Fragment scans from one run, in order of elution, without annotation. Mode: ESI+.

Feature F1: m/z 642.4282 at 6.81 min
peak_mz: 122.072, 126.069, 133.088, 166.088, 172.113, 181.048, 197.236, 212.106, 221.135, 222.146, 232.126, 246.091, 260.176, 279.150, 304.193, 331.018, 342.256, 377.184, 420.160, 421.234, 429.277, 441.231, 441.339, 472.314, 473.298, 483.363, 488.323, 499.357, 514.367, 529.355, 569.352, 584.323, 598.054, 639.914, 640.456, 642.426
abundance: 2, 2, 2, 2, 3, 2, 2, 3, 2, 2, 2, 2, 2, 2, 2, 2, 2, 2, 2, 3, 2, 2, 2, 2, 3, 2, 1, 2, 4, 2, 2, 1, 2, 2, 2, 100

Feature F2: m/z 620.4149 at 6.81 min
peak_mz: 85.102, 102.065, 102.123, 155.096, 166.088, 167.165, 177.099, 178.110, 205.147, 218.127, 221.149, 237.115, 260.176, 287.187, 288.195, 289.164, 292.152, 294.149, 321.143, 334.261, 336.222, 350.191, 369.279, 377.226, 422.240, 463.271, 486.339, 501.781, 552.565, 554.799, 572.398, 573.404, 617.444, 617.911, 618.528, 620.417
abundance: 2, 3, 2, 2, 3, 2, 3, 2, 2, 2, 2, 2, 1, 2, 2, 3, 2, 2, 3, 2, 2, 2, 2, 2, 2, 2, 2, 2, 2, 2, 2, 2, 2, 2, 2, 100

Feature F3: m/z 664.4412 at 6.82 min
peak_mz: 115.077, 133.094, 134.101, 135.107, 144.075, 177.099, 196.109, 210.115, 221.149, 233.098, 276.155, 286.175, 288.200, 318.180, 322.377, 334.180, 349.213, 352.162, 357.216, 362.305, 369.205, 457.349, 469.368, 480.006, 483.377, 502.338, 507.293, 543.849, 568.303, 585.433, 603.410, 620.426, 620.918, 629.412, 661.484, 664.440
abundance: 4, 5, 4, 4, 5, 5, 5, 5, 8, 4, 4, 7, 4, 3, 3, 5, 4, 4, 3, 3, 4, 3, 3, 3, 3, 4, 4, 5, 3, 4, 4, 8, 4, 4, 6, 100

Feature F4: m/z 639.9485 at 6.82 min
peak_mz: 85.102, 89.057, 133.062, 144.078, 179.132, 188.097, 193.094, 195.120, 200.102, 202.090, 235.098, 241.107, 244.165, 260.160, 274.146, 283.169, 284.146, 295.211, 297.306, 326.154, 333.190, 353.299, 377.209, 378.231, 414.276, 416.250, 443.296, 507.292, 513.384, 554.424, 559.328, 571.376, 576.366, 609.236, 636.396, 638.399
abundance: 41, 50, 47, 65, 56, 45, 36, 36, 33, 33, 61, 58, 47, 42, 38, 41, 82, 33, 38, 52, 32, 33, 35, 55, 33, 32, 100, 38, 39, 53, 35, 35, 35, 42, 86, 50

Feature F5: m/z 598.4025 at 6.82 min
peak_mz: 86.093, 112.047, 144.070, 169.091, 172.071, 175.061, 177.116, 178.127, 186.057, 188.106, 214.088, 237.076, 286.174, 288.194, 295.189, 301.132, 313.196, 314.213, 333.198, 344.193, 356.253, 378.299, 379.267, 422.253, 444.236, 463.312, 470.322, 579.480, 595.159, 595.394, 598.400
abundance: 4, 4, 4, 3, 4, 4, 6, 4, 2, 4, 3, 4, 4, 2, 3, 3, 5, 6, 2, 3, 2, 2, 2, 4, 2, 3, 3, 3, 2, 6, 100

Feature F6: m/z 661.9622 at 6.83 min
peak_mz: 133.092, 134.094, 144.075, 152.157, 166.090, 175.095, 177.108, 188.106, 191.143, 219.116, 221.140, 258.144, 265.166, 266.173, 277.109, 283.179, 286.180, 289.012, 289.153, 292.992, 312.160, 333.179, 370.247, 372.249, 385.236, 403.769, 419.220, 471.331, 515.363, 544.414, 565.359, 621.434, 628.435, 639.350, 657.365
abundance: 29, 30, 87, 43, 100, 23, 27, 62, 48, 30, 30, 37, 32, 27, 28, 49, 52, 23, 41, 33, 30, 30, 40, 45, 30, 24, 23, 29, 22, 24, 33, 29, 24, 32, 33

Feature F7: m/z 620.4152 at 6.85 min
peak_mz: 71.086, 89.059, 95.049, 97.098, 124.080, 133.092, 144.078, 169.207, 177.116, 210.124, 219.182, 223.145, 243.240, 250.143, 260.176, 274.146, 286.202, 289.218, 316.239, 366.272, 377.209, 399.276, 411.310, 419.234, 421.274, 436.212, 457.295, 487.324, 493.053, 524.989, 563.512, 569.305, 577.401, 600.770, 618.410, 620.414
abundance: 1, 3, 1, 2, 2, 3, 3, 1, 2, 1, 1, 1, 1, 1, 1, 1, 1, 1, 1, 1, 2, 1, 1, 1, 1, 1, 1, 1, 2, 2, 1, 1, 1, 1, 1, 100

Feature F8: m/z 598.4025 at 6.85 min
peak_mz: 89.059, 97.105, 117.096, 124.094, 133.084, 135.107, 144.071, 146.094, 166.092, 177.125, 183.216, 188.102, 199.093, 208.124, 210.115, 233.079, 242.157, 244.135, 261.174, 262.175, 275.266, 283.158, 287.141, 298.219, 314.213, 317.089, 333.179, 347.121, 383.212, 421.300, 481.250, 566.041, 588.522, 596.277, 596.544, 598.401
abundance: 3, 1, 1, 2, 1, 1, 2, 2, 2, 1, 1, 2, 1, 1, 2, 1, 1, 1, 1, 1, 1, 2, 2, 1, 1, 1, 2, 1, 1, 1, 1, 1, 1, 3, 1, 100

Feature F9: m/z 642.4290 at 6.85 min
peak_mz: 85.102, 133.084, 144.075, 146.025, 170.096, 177.110, 179.124, 184.123, 194.124, 195.120, 221.083, 222.136, 239.083, 267.075, 283.255, 286.029, 286.184, 287.130, 288.191, 290.075, 309.205, 319.136, 331.923, 349.357, 391.139, 415.249, 471.110, 479.238, 557.445, 558.861, 579.342, 613.318, 621.888, 635.842, 639.354, 642.432
abundance: 2, 3, 2, 2, 2, 3, 2, 1, 1, 1, 1, 2, 3, 2, 1, 2, 2, 2, 2, 2, 2, 1, 2, 2, 2, 2, 3, 2, 2, 2, 2, 2, 2, 2, 2, 100

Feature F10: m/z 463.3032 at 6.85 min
peak_mz: 151.145, 158.962, 173.085, 179.132, 183.070, 229.155, 277.130, 351.187, 418.321, 424.286, 461.335, 463.304
abundance: 6, 4, 8, 6, 6, 5, 6, 25, 6, 5, 6, 100

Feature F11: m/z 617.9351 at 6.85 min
peak_mz: 83.086, 89.060, 90.058, 133.084, 144.075, 153.102, 166.088, 175.095, 176.066, 177.108, 178.104, 206.088, 221.150, 248.125, 265.159, 287.141, 300.226, 326.096, 328.056, 366.162, 376.386, 377.221, 379.168, 421.241, 423.289, 434.257, 445.231, 465.249, 469.355, 472.328, 485.328, 540.925, 549.329, 551.303, 589.389, 615.435
abundance: 53, 54, 63, 81, 75, 63, 65, 81, 39, 49, 39, 40, 100, 39, 40, 42, 65, 47, 35, 35, 37, 67, 54, 74, 49, 35, 42, 53, 37, 44, 44, 51, 44, 42, 39, 42

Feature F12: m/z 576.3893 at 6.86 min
peak_mz: 99.112, 102.091, 132.094, 133.084, 144.082, 146.094, 155.032, 219.182, 254.298, 287.173, 288.211, 289.175, 375.268, 413.278, 419.116, 433.938, 463.230, 465.304, 519.410, 523.282, 535.395, 556.302, 573.393, 574.367, 576.389
abundance: 2, 2, 2, 3, 3, 3, 2, 1, 2, 1, 1, 2, 1, 3, 2, 2, 2, 1, 1, 2, 2, 2, 3, 2, 100

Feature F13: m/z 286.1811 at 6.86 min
peak_mz: 119.070, 130.065, 133.055, 142.070, 146.055, 147.068, 148.081, 158.071, 159.074, 161.042, 162.063, 163.062, 172.072, 174.050, 174.987, 175.062, 176.074, 184.071, 186.055, 186.901, 187.056, 188.071, 190.095, 198.096, 202.086, 229.106, 252.836, 257.172, 258.185, 286.185
abundance: 6, 6, 16, 10, 20, 15, 6, 12, 15, 10, 8, 7, 8, 33, 8, 87, 8, 7, 83, 9, 19, 42, 8, 8, 19, 6, 12, 11, 8, 100

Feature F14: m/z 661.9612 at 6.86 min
peak_mz: 85.102, 133.088, 144.081, 166.093, 177.114, 178.119, 188.101, 200.102, 249.110, 288.197, 318.134, 333.199, 335.160, 342.257, 375.145, 376.170, 378.218, 395.348, 408.974, 415.262, 433.155, 440.175, 443.310, 467.961, 486.536, 529.380, 551.352, 579.388, 582.446, 589.559, 599.427, 620.410, 632.439, 645.506, 659.432
abundance: 34, 56, 34, 100, 48, 30, 34, 35, 35, 39, 28, 59, 42, 25, 27, 24, 44, 37, 30, 27, 32, 24, 33, 30, 32, 46, 27, 32, 32, 32, 32, 37, 25, 38, 27

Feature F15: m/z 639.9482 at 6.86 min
peak_mz: 109.098, 117.075, 144.075, 155.096, 165.054, 166.089, 188.097, 193.084, 199.129, 211.100, 221.150, 222.146, 251.137, 260.166, 282.108, 283.094, 286.180, 290.140, 307.247, 316.239, 334.196, 339.209, 342.245, 357.180, 399.271, 421.233, 452.198, 457.309, 463.257, 486.438, 503.325, 507.265, 568.288, 576.370, 636.372, 638.400
abundance: 38, 42, 62, 62, 46, 100, 57, 42, 48, 84, 72, 42, 54, 54, 57, 39, 45, 51, 59, 59, 38, 57, 49, 45, 58, 72, 48, 38, 62, 38, 42, 45, 52, 41, 43, 39

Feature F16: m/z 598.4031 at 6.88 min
peak_mz: 80.052, 83.092, 85.102, 86.941, 87.042, 102.085, 131.070, 144.075, 160.073, 166.092, 169.191, 177.107, 181.134, 204.070, 230.933, 260.174, 261.185, 265.965, 286.180, 311.199, 314.215, 333.190, 334.192, 377.217, 409.141, 413.264, 414.834, 421.246, 448.275, 507.322, 554.379, 583.353, 594.304, 596.285, 596.423, 598.401
abundance: 1, 1, 2, 1, 1, 1, 1, 2, 1, 2, 1, 1, 1, 1, 1, 1, 1, 1, 1, 1, 1, 1, 1, 1, 1, 1, 1, 1, 1, 1, 1, 1, 1, 3, 1, 100

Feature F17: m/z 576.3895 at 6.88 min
peak_mz: 89.059, 116.015, 126.069, 133.084, 144.079, 151.152, 159.106, 166.079, 177.108, 188.106, 189.069, 223.068, 239.240, 253.303, 261.151, 262.123, 274.114, 283.176, 298.219, 330.253, 349.154, 360.379, 377.205, 419.312, 420.239, 436.225, 449.261, 455.334, 482.425, 496.328, 526.831, 537.299, 543.448, 568.561, 573.405, 576.386
abundance: 2, 1, 1, 1, 1, 1, 1, 1, 2, 1, 1, 1, 1, 1, 1, 1, 1, 1, 1, 1, 1, 1, 1, 1, 1, 1, 1, 1, 1, 1, 1, 2, 1, 1, 2, 100

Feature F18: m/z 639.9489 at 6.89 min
peak_mz: 89.057, 103.079, 133.092, 144.075, 166.089, 177.108, 188.106, 194.115, 195.120, 206.097, 219.126, 221.140, 222.146, 233.076, 260.160, 273.197, 286.188, 298.208, 331.169, 333.189, 347.168, 350.155, 366.259, 377.234, 391.193, 398.243, 419.220, 457.322, 466.253, 479.266, 515.343, 578.468, 599.396, 613.341, 635.327, 637.414
abundance: 29, 30, 22, 31, 100, 30, 26, 24, 30, 20, 27, 30, 28, 30, 21, 44, 60, 29, 24, 30, 23, 21, 28, 23, 43, 25, 25, 30, 26, 21, 38, 36, 29, 21, 24, 21

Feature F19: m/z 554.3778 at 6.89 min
peak_mz: 95.090, 102.065, 121.067, 140.086, 146.094, 152.086, 167.075, 169.076, 177.057, 179.183, 185.076, 186.083, 191.178, 228.094, 232.165, 243.110, 249.080, 258.124, 260.171, 288.200, 295.145, 313.197, 314.190, 333.190, 379.212, 380.204, 407.299, 440.224, 515.351, 529.218, 529.382, 536.354, 551.363, 551.682, 552.367, 554.374
abundance: 3, 3, 3, 2, 4, 3, 4, 2, 3, 4, 15, 5, 3, 5, 4, 2, 2, 3, 3, 2, 2, 4, 3, 3, 4, 3, 3, 4, 7, 6, 2, 4, 10, 5, 5, 100

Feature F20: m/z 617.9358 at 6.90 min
peak_mz: 89.063, 117.089, 133.088, 144.080, 164.089, 166.088, 175.086, 177.112, 179.115, 188.103, 189.042, 223.144, 232.146, 239.151, 265.205, 270.171, 284.156, 287.194, 290.173, 321.223, 332.190, 333.185, 347.156, 352.258, 377.220, 378.981, 411.245, 420.226, 443.323, 457.336, 485.331, 515.336, 527.401, 552.700, 614.850, 616.415
abundance: 100, 29, 64, 32, 25, 93, 38, 48, 29, 59, 26, 26, 30, 21, 24, 27, 22, 21, 26, 21, 26, 25, 30, 21, 44, 28, 24, 48, 23, 26, 28, 25, 32, 21, 26, 24

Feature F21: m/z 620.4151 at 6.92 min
peak_mz: 71.087, 83.086, 89.063, 117.097, 144.076, 161.066, 163.143, 166.089, 177.113, 178.118, 188.102, 197.218, 210.124, 221.140, 230.111, 286.104, 289.177, 331.165, 347.168, 367.358, 375.221, 377.217, 378.237, 403.206, 463.243, 486.338, 513.363, 524.112, 532.360, 569.349, 576.363, 614.328, 618.448, 620.414
abundance: 1, 1, 1, 1, 2, 1, 1, 3, 1, 1, 1, 1, 1, 1, 1, 1, 1, 1, 1, 1, 1, 1, 1, 1, 1, 1, 1, 1, 1, 1, 1, 1, 1, 100

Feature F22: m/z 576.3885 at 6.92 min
peak_mz: 89.060, 116.070, 117.095, 121.102, 133.084, 139.152, 144.075, 149.129, 155.104, 166.104, 177.108, 184.071, 200.083, 272.165, 284.296, 289.164, 333.194, 362.148, 377.226, 419.207, 435.253, 455.324, 463.257, 466.252, 467.712, 480.942, 487.224, 487.886, 489.817, 496.228, 510.284, 525.631, 550.244, 569.315, 573.401, 576.386
abundance: 1, 1, 1, 1, 1, 1, 2, 1, 1, 1, 1, 1, 1, 1, 1, 1, 1, 1, 1, 1, 1, 1, 1, 1, 1, 1, 1, 1, 1, 1, 1, 1, 1, 1, 1, 100

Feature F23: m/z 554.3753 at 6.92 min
peak_mz: 85.102, 87.048, 90.058, 95.086, 133.083, 144.082, 164.105, 166.087, 171.069, 177.108, 179.030, 183.069, 185.088, 189.095, 193.042, 211.142, 221.036, 221.140, 242.098, 294.171, 306.063, 306.175, 309.171, 313.953, 334.203, 338.036, 359.206, 428.313, 525.295, 532.743, 551.358, 551.641, 551.850, 552.105, 552.376, 554.374
abundance: 1, 1, 1, 1, 2, 1, 1, 2, 1, 2, 1, 1, 1, 1, 1, 1, 1, 1, 1, 1, 1, 1, 1, 1, 1, 1, 1, 1, 1, 1, 2, 1, 1, 1, 1, 100

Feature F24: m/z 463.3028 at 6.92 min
peak_mz: 98.985, 141.061, 149.098, 157.047, 239.053, 269.166, 316.125, 351.179, 353.195, 405.308, 407.249, 461.324, 463.301
abundance: 4, 4, 3, 4, 4, 4, 5, 37, 8, 4, 6, 6, 100

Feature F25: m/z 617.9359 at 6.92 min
peak_mz: 73.061, 84.094, 87.045, 89.061, 133.087, 144.075, 166.088, 177.108, 221.136, 241.097, 259.128, 260.196, 261.133, 271.146, 283.179, 284.167, 313.083, 333.183, 385.236, 397.136, 401.250, 402.310, 421.237, 441.325, 456.736, 474.797, 485.341, 508.299, 516.306, 534.834, 559.342, 575.161, 576.905, 587.053, 614.091, 614.849
abundance: 44, 36, 41, 41, 43, 40, 89, 33, 70, 32, 26, 27, 26, 27, 21, 34, 26, 90, 31, 24, 26, 30, 100, 51, 50, 47, 50, 27, 27, 41, 43, 49, 36, 22, 32, 24

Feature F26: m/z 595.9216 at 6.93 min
peak_mz: 71.091, 87.036, 89.061, 90.070, 102.065, 117.095, 144.079, 166.087, 177.116, 184.106, 188.097, 201.131, 210.115, 221.140, 243.110, 258.144, 271.157, 287.140, 289.164, 301.287, 331.180, 333.182, 334.180, 344.181, 413.290, 421.242, 455.347, 463.257, 471.307, 485.341, 487.168, 510.298, 523.339, 535.394, 546.990, 584.724
abundance: 30, 36, 69, 24, 31, 34, 79, 100, 52, 35, 33, 34, 34, 24, 31, 28, 27, 44, 34, 24, 28, 50, 39, 29, 43, 40, 28, 28, 30, 38, 25, 32, 29, 26, 47, 27

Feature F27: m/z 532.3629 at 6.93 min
peak_mz: 89.051, 119.076, 133.092, 136.079, 166.087, 177.108, 235.137, 255.142, 256.171, 266.184, 274.174, 311.293, 313.140, 313.275, 332.167, 385.211, 421.271, 475.241, 481.263, 496.484, 517.378, 525.295, 526.289, 532.360
abundance: 2, 4, 2, 2, 4, 2, 3, 2, 2, 2, 3, 2, 2, 6, 2, 2, 2, 2, 2, 2, 2, 3, 2, 100

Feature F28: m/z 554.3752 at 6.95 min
peak_mz: 73.066, 74.034, 89.063, 90.064, 133.084, 147.043, 149.052, 161.026, 168.115, 177.113, 199.088, 221.149, 239.053, 239.132, 260.155, 263.021, 267.131, 274.146, 286.180, 298.351, 313.185, 327.222, 377.221, 409.863, 430.493, 463.236, 467.837, 517.393, 525.310, 528.573, 550.873, 551.373, 551.868, 552.235, 552.610, 554.372
abundance: 1, 1, 1, 1, 1, 1, 1, 1, 1, 2, 1, 1, 1, 2, 1, 1, 1, 1, 1, 1, 1, 1, 1, 1, 1, 1, 1, 1, 1, 1, 2, 3, 1, 1, 1, 100

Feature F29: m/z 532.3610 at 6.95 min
peak_mz: 85.096, 122.100, 133.088, 144.082, 153.126, 166.088, 170.154, 177.116, 188.106, 243.110, 253.090, 255.723, 350.716, 360.137, 376.232, 377.210, 422.254, 430.281, 434.071, 480.257, 483.349, 485.355, 487.309, 512.353, 516.045, 525.310, 525.515, 526.304, 529.387, 532.358
abundance: 2, 1, 1, 2, 1, 3, 1, 1, 2, 1, 1, 1, 2, 1, 1, 1, 1, 1, 1, 1, 1, 1, 1, 1, 1, 1, 1, 1, 1, 100

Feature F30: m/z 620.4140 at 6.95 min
peak_mz: 89.057, 95.080, 144.075, 163.152, 171.053, 188.044, 246.161, 294.138, 320.150, 357.155, 362.342, 367.273, 376.195, 399.274, 428.010, 477.314, 539.725, 543.388, 576.400, 606.313, 613.349, 620.411
abundance: 19, 6, 12, 6, 9, 6, 9, 6, 10, 12, 6, 6, 7, 6, 7, 6, 7, 8, 13, 6, 6, 100

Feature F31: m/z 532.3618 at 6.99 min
peak_mz: 69.069, 85.102, 89.058, 97.111, 107.080, 121.109, 139.107, 166.088, 170.096, 177.116, 178.110, 183.139, 185.076, 203.070, 239.082, 255.163, 261.123, 276.176, 298.219, 305.762, 311.248, 313.276, 364.955, 379.230, 393.222, 402.247, 418.255, 421.377, 431.803, 459.260, 474.298, 475.423, 504.713, 529.380, 530.847, 532.363
abundance: 2, 2, 7, 2, 3, 2, 3, 3, 2, 2, 2, 3, 2, 2, 1, 2, 2, 2, 2, 2, 2, 2, 2, 2, 2, 2, 2, 2, 2, 2, 2, 3, 2, 2, 2, 100

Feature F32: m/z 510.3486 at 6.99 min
peak_mz: 89.063, 123.124, 172.105, 177.095, 179.013, 217.083, 249.090, 261.143, 265.166, 284.178, 288.092, 311.136, 343.165, 343.697, 377.209, 381.218, 400.281, 443.283, 469.258, 471.096, 480.258, 483.265, 507.344, 507.817, 508.318, 510.348
abundance: 5, 4, 4, 3, 2, 2, 3, 3, 3, 4, 4, 4, 2, 3, 3, 3, 2, 3, 2, 3, 3, 3, 3, 3, 5, 100

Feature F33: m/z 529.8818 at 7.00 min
peak_mz: 87.042, 109.065, 132.064, 133.091, 144.082, 176.066, 177.121, 179.115, 191.187, 212.125, 218.098, 225.091, 251.035, 257.254, 263.177, 273.176, 287.141, 312.137, 324.177, 331.192, 333.176, 341.043, 377.209, 399.248, 406.233, 425.350, 457.295, 473.063, 491.300, 503.439, 524.434, 527.397, 528.178, 528.310
abundance: 63, 74, 89, 70, 100, 65, 74, 50, 67, 57, 72, 70, 41, 43, 67, 48, 52, 70, 59, 50, 57, 70, 48, 76, 70, 43, 65, 41, 50, 61, 76, 46, 83, 87

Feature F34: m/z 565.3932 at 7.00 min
peak_mz: 105.069, 121.063, 151.076, 155.096, 161.058, 166.121, 167.075, 169.083, 179.069, 180.073, 181.086, 194.097, 197.082, 198.087, 200.089, 215.087, 216.089, 217.854, 236.125, 239.091, 278.129, 279.085, 286.180, 339.101, 391.210, 393.209, 403.309, 443.308, 450.265, 451.227, 503.333, 504.336, 505.348, 506.361, 562.399, 563.355
abundance: 6, 8, 18, 9, 8, 6, 6, 12, 35, 11, 13, 6, 91, 6, 10, 9, 9, 9, 7, 14, 7, 16, 10, 9, 24, 6, 6, 6, 11, 30, 25, 16, 8, 7, 8, 100

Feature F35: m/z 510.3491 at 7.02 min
peak_mz: 89.063, 95.080, 102.066, 116.057, 189.095, 195.111, 199.165, 207.151, 213.157, 278.108, 285.695, 286.180, 347.192, 377.205, 378.275, 421.246, 423.237, 442.156, 471.263, 473.119, 481.236, 495.377, 500.355, 507.346, 508.363, 510.352
abundance: 15, 12, 14, 7, 7, 7, 9, 6, 11, 9, 13, 12, 7, 11, 8, 11, 12, 9, 8, 7, 9, 10, 8, 6, 10, 100

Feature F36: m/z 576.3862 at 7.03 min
peak_mz: 122.100, 123.088, 139.040, 167.100, 205.192, 208.069, 220.070, 239.132, 276.208, 287.158, 290.282, 313.062, 314.212, 320.253, 403.271, 431.155, 444.236, 465.249, 504.957, 537.324, 574.433, 574.642, 576.382
abundance: 8, 11, 11, 6, 8, 8, 6, 7, 10, 6, 8, 7, 7, 7, 9, 7, 9, 16, 11, 7, 7, 8, 100

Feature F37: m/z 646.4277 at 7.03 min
peak_mz: 150.128, 159.082, 207.142, 216.136, 217.138, 223.096, 234.159, 235.137, 246.152, 256.135, 262.143, 265.104, 280.155, 283.115, 288.200, 298.161, 302.151, 303.134, 305.094, 305.183, 331.204, 362.156, 391.212, 414.243, 422.162, 472.257, 474.287, 478.318, 534.311, 584.377, 585.369, 586.405, 587.412, 642.932, 644.412, 646.435
abundance: 7, 9, 15, 15, 13, 11, 11, 10, 11, 7, 32, 13, 31, 10, 10, 11, 9, 7, 7, 11, 8, 18, 10, 7, 7, 12, 10, 8, 15, 10, 10, 44, 15, 7, 45, 100

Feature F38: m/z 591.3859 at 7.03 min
peak_mz: 143.082, 198.967, 227.104, 234.112, 254.075, 258.124, 272.197, 286.191, 329.258, 336.246, 345.188, 349.127, 367.142, 388.408, 390.408, 402.107, 418.256, 431.393, 459.342, 461.234, 461.448, 478.827, 479.263, 480.244, 489.352, 517.323, 518.336, 588.461, 589.415, 591.384
abundance: 5, 3, 3, 3, 3, 4, 3, 3, 3, 3, 4, 4, 6, 3, 3, 4, 3, 3, 3, 2, 3, 2, 29, 5, 4, 3, 4, 3, 5, 100

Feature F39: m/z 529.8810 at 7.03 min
peak_mz: 71.086, 102.066, 144.079, 149.091, 152.149, 177.108, 178.119, 216.136, 227.037, 227.123, 229.049, 245.113, 270.193, 294.193, 333.191, 377.202, 382.277, 442.317, 453.256, 465.249, 483.350, 485.336, 499.385, 513.602, 523.268, 525.298, 526.495, 527.347, 527.519, 528.373
abundance: 49, 57, 79, 74, 38, 100, 39, 51, 46, 49, 52, 43, 43, 36, 92, 43, 33, 31, 34, 41, 43, 38, 34, 36, 39, 34, 48, 44, 39, 34

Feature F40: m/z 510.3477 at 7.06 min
peak_mz: 116.056, 179.107, 200.075, 221.140, 237.066, 243.120, 276.187, 288.189, 307.280, 364.091, 377.209, 395.259, 437.237, 439.373, 439.920, 471.096, 479.238, 481.250, 507.337, 508.341, 508.457, 510.347
abundance: 7, 3, 3, 2, 3, 2, 4, 4, 2, 3, 3, 3, 3, 4, 7, 3, 5, 3, 4, 2, 4, 100

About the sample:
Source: Pseudomonas aeruginosa
Instrument: microTOF LC
Sample: genotype: transposon insertion mutant from library; extract: ethyl acetate/methanol; strain: PA14
Dataset: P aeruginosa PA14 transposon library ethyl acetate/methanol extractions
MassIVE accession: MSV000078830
